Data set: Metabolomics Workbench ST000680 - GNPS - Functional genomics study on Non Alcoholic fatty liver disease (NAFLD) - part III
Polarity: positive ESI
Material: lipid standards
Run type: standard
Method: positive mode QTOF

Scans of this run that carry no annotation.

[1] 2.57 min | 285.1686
57.0724 = 1%; 59.0685 = 1%; 98.9829 = 3%; 142.0838 = 13%; 155.0282 = 10%; 155.0422 = 3%; 157.1025 = 2%; 165.0064 = 5%; 173.0341 = 10%; 181.0165 = 10%; 184.0963 = 7%; 197.0759 = 1%; 201.1187 = 4%; 225.0139 = 4%; 225.0584 = 4%; 226.9936 = 4%; 229.1013 = 20%; 285.1677 = 100%

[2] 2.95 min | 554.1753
207.0323 = 8%; 223.0632 = 21%; 266.9980 = 15%; 281.0507 = 18%; 297.0836 = 4%; 341.0173 = 3%; 355.0699 = 57%; 371.1006 = 100%; 429.0894 = 2%; 445.1168 = 3%; 519.1363 = 6%; 537.1483 = 10%; 554.1764 = 34%

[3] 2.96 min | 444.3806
59.0637 = 26%; 88.1170 = 2%; 102.1263 = 4%; 121.1011 = 3%; 139.1131 = 6%; 157.0961 = 2%; 185.1160 = 24%; 285.2360 = 2%; 302.1355 = 3%; 315.1765 = 5%; 315.2429 = 4%; 324.2180 = 3%; 324.2326 = 5%; 329.3070 = 3%; 381.1894 = 3%; 383.9624 = 3%; 384.3262 = 3%; 409.2224 = 3%; 409.2883 = 4%; 409.3012 = 5%; 409.3445 = 3%; 409.3781 = 4%; 427.1598 = 3%; 427.2400 = 4%; 427.3288 = 5%; 427.3607 = 9%; 427.3813 = 17%; 444.3798 = 100%

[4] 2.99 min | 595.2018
59.0623 = 14%; 256.9615 = 1%; 301.1341 = 1%; 317.1153 = 9%; 410.8472 = 1%; 472.8387 = 3%; 472.8786 = 1%; 472.9066 = 3%; 475.1280 = 2%; 488.8961 = 2%; 532.7669 = 1%; 532.9656 = 1%; 533.0031 = 1%; 534.8833 = 4%; 534.9502 = 1%; 535.0139 = 1%; 535.1282 = 4%; 535.2450 = 1%; 595.2028 = 100%

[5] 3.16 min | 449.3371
59.0627 = 46%; 104.9917 = 6%; 315.2273 = 7%; 367.2798 = 85%; 375.2535 = 3%; 389.2603 = 20%; 449.3372 = 100%

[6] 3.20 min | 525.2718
213.0045 = 5%; 391.2111 = 17%; 405.2379 = 2%; 465.2491 = 100%; 508.4451 = 2%; 525.2728 = 51%

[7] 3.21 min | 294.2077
157.0461 = 5%; 159.1206 = 5%; 161.0935 = 70%; 175.1158 = 6%; 203.1063 = 30%; 203.1158 = 21%; 221.1155 = 100%; 277.1777 = 48%; 277.2302 = 14%

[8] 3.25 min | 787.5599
309.2091 = 19%; 383.2463 = 8%; 401.2561 = 5%; 443.2684 = 70%; 635.4786 = 3%; 635.5053 = 4%; 653.4985 = 5%; 653.5232 = 2%; 727.5391 = 27%; 787.5582 = 100%

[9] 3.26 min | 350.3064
59.0645 = 2%; 71.0655 = 4%; 88.1102 = 2%; 89.0648 = 2%; 98.0671 = 4%; 151.0980 = 1%; 229.1607 = 2%; 267.1448 = 1%; 315.1870 = 3%; 333.0066 = 2%; 333.2096 = 2%; 333.2847 = 6%; 333.3033 = 3%; 350.3058 = 100%

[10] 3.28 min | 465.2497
59.0613 = 1%; 74.1030 = 9%; 75.1010 = 6%; 186.9976 = 7%; 208.0321 = 2%; 213.0007 = 4%; 213.0124 = 3%; 223.0634 = 2%; 224.0690 = 2%; 257.0309 = 2%; 257.0423 = 1%; 301.1381 = 24%; 301.1520 = 3%; 323.2290 = 17%; 325.2146 = 2%; 342.0243 = 4%; 379.9854 = 3%; 383.2706 = 2%; 391.2139 = 13%; 391.2405 = 3%; 405.2251 = 37%; 405.2740 = 4%; 423.2387 = 2%; 424.2396 = 3%; 430.0883 = 9%; 447.2105 = 2%; 448.2528 = 2%; 465.2500 = 100%

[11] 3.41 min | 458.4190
88.1123 = 94%; 121.0620 = 4%; 132.1420 = 2%; 153.0193 = 13%; 219.2076 = 3%; 247.2019 = 4%; 315.1798 = 19%; 324.1970 = 7%; 346.9264 = 8%; 397.2949 = 8%; 398.2900 = 25%; 423.3123 = 4%; 441.2663 = 6%; 441.3197 = 42%; 441.3478 = 14%; 458.4167 = 100%

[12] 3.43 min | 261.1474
98.9761 = 82%; 99.9802 = 15%; 158.9938 = 67%; 159.0353 = 15%; 261.1466 = 100%

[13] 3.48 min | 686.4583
113.1324 = 3%; 149.0226 = 28%; 167.0340 = 7%; 205.0847 = 8%; 261.1474 = 3%; 279.1586 = 36%; 391.2834 = 100%; 408.3135 = 4%; 686.4666 = 12%

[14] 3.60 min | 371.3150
55.0638 = 3%; 57.0721 = 5%; 59.0639 = 25%; 71.0847 = 7%; 101.0619 = 18%; 111.0455 = 35%; 129.0561 = 68%; 147.0683 = 28%; 241.1819 = 26%; 259.1917 = 30%; 371.3184 = 100%

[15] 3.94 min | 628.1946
207.0324 = 5%; 223.0631 = 22%; 241.0737 = 3%; 266.9985 = 16%; 281.0507 = 17%; 297.0822 = 7%; 341.0163 = 16%; 355.0688 = 82%; 371.1003 = 100%; 389.1123 = 2%; 429.0880 = 14%; 445.1190 = 27%; 593.1596 = 8%; 611.1691 = 7%; 628.1944 = 86%

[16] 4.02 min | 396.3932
59.0632 = 68%; 88.1165 = 2%; 118.0880 = 2%; 118.1243 = 3%; 274.9297 = 1%; 295.1914 = 7%; 338.3385 = 2%; 355.2116 = 3%; 379.2511 = 2%; 379.3062 = 4%; 379.3354 = 2%; 396.3949 = 100%

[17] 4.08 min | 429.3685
59.0635 = 40%; 88.1141 = 4%; 295.1927 = 4%; 383.3325 = 29%; 429.3701 = 100%

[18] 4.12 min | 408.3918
71.0873 = 3%; 113.1330 = 3%; 149.0232 = 100%; 167.0335 = 15%; 261.1487 = 4%; 279.1588 = 11%; 391.2834 = 72%

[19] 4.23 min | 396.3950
59.0630 = 85%; 88.1134 = 2%; 118.0876 = 3%; 118.1236 = 13%; 234.8879 = 2%; 295.1935 = 8%; 338.3458 = 3%; 379.2862 = 3%; 396.3942 = 100%

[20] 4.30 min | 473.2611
59.0627 = 10%; 88.1123 = 2%; 102.1261 = 1%; 301.1433 = 5%; 410.9021 = 1%; 413.2656 = 57%; 414.2686 = 11%; 415.2723 = 5%; 473.2630 = 100%

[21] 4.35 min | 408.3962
71.0873 = 3%; 113.1326 = 3%; 149.0233 = 100%; 167.0339 = 15%; 261.1475 = 4%; 279.1592 = 12%; 391.2823 = 83%; 408.3935 = 3%

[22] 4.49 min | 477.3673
59.0632 = 31%; 86.0710 = 2%; 88.1157 = 2%; 149.0198 = 1%; 167.0327 = 1%; 199.1497 = 1%; 312.9177 = 1%; 356.9337 = 1%; 372.9950 = 1%; 376.2869 = 1%; 391.2831 = 1%; 394.2234 = 1%; 404.2899 = 1%; 416.9365 = 1%; 417.2550 = 1%; 436.3203 = 4%; 442.3298 = 4%; 459.4256 = 1%; 460.2557 = 1%; 460.2859 = 6%; 460.3261 = 1%; 460.3821 = 2%; 477.3682 = 100%

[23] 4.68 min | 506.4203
88.1134 = 66%; 116.1435 = 2%; 321.1257 = 2%; 377.1880 = 8%; 433.2511 = 7%; 489.3155 = 18%; 506.4190 = 100%

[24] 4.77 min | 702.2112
207.0316 = 2%; 223.0632 = 9%; 266.9990 = 6%; 281.0511 = 10%; 297.0826 = 7%; 315.0929 = 2%; 341.0173 = 15%; 355.0701 = 36%; 371.1004 = 44%; 429.0865 = 31%; 445.1184 = 32%; 463.1299 = 1%; 503.1082 = 1%; 519.1379 = 3%; 651.1456 = 1%; 667.1764 = 11%; 685.1883 = 2%; 702.2125 = 100%

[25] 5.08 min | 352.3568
74.0980 = 18%; 86.0968 = 1%; 279.0943 = 1%; 352.3561 = 100%

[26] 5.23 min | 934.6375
415.1739 = 4%; 471.2375 = 5%; 527.2981 = 8%; 563.2261 = 2%; 581.2357 = 5%; 583.3545 = 2%; 619.2866 = 2%; 637.2994 = 7%; 639.4240 = 2%; 675.3511 = 4%; 693.3616 = 12%; 731.4142 = 7%; 749.4229 = 19%; 787.4680 = 2%; 805.4887 = 6%; 843.5336 = 2%; 861.5473 = 2%; 899.6017 = 1%; 917.5981 = 1%; 931.6448 = 1%; 934.6372 = 100%

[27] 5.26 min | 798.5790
149.0224 = 16%; 167.0338 = 5%; 261.1495 = 4%; 279.1590 = 6%; 391.2844 = 100%; 408.3097 = 6%; 798.5835 = 28%

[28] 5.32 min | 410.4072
59.0625 = 33%; 86.0974 = 2%; 88.1145 = 3%; 132.1382 = 41%; 149.0233 = 37%; 150.0265 = 27%; 151.0272 = 22%; 167.0343 = 5%; 168.0361 = 6%; 169.0401 = 6%; 280.1663 = 4%; 281.1651 = 7%; 352.3638 = 6%; 393.2885 = 74%; 410.4088 = 100%

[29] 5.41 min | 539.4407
59.0624 = 24%; 88.1110 = 5%; 149.0997 = 11%; 191.1060 = 13%; 205.0824 = 2%; 206.1204 = 15%; 208.1234 = 2%; 208.1458 = 4%; 217.0875 = 4%; 224.0655 = 4%; 234.1118 = 2%; 252.1189 = 29%; 261.1078 = 39%; 261.1438 = 1%; 282.0518 = 10%; 283.0557 = 5%; 413.2739 = 10%; 479.3478 = 10%; 481.2672 = 3%; 494.6028 = 11%; 495.2896 = 5%; 495.3140 = 7%; 522.3643 = 3%; 522.4047 = 17%; 522.4293 = 12%; 522.4504 = 7%; 539.4385 = 100%

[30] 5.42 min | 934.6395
301.1331 = 1%; 415.1721 = 4%; 471.2375 = 5%; 527.2982 = 8%; 563.2281 = 2%; 581.2361 = 5%; 583.3577 = 2%; 619.2838 = 2%; 619.3077 = 1%; 637.2985 = 8%; 639.4344 = 2%; 675.3426 = 2%; 675.3630 = 3%; 693.3633 = 11%; 731.4131 = 8%; 749.4230 = 14%; 787.4681 = 2%; 805.4867 = 5%; 843.5372 = 2%; 861.5402 = 2%; 861.5677 = 2%; 899.5492 = 1%; 899.6111 = 1%; 917.6095 = 2%; 934.6357 = 100%
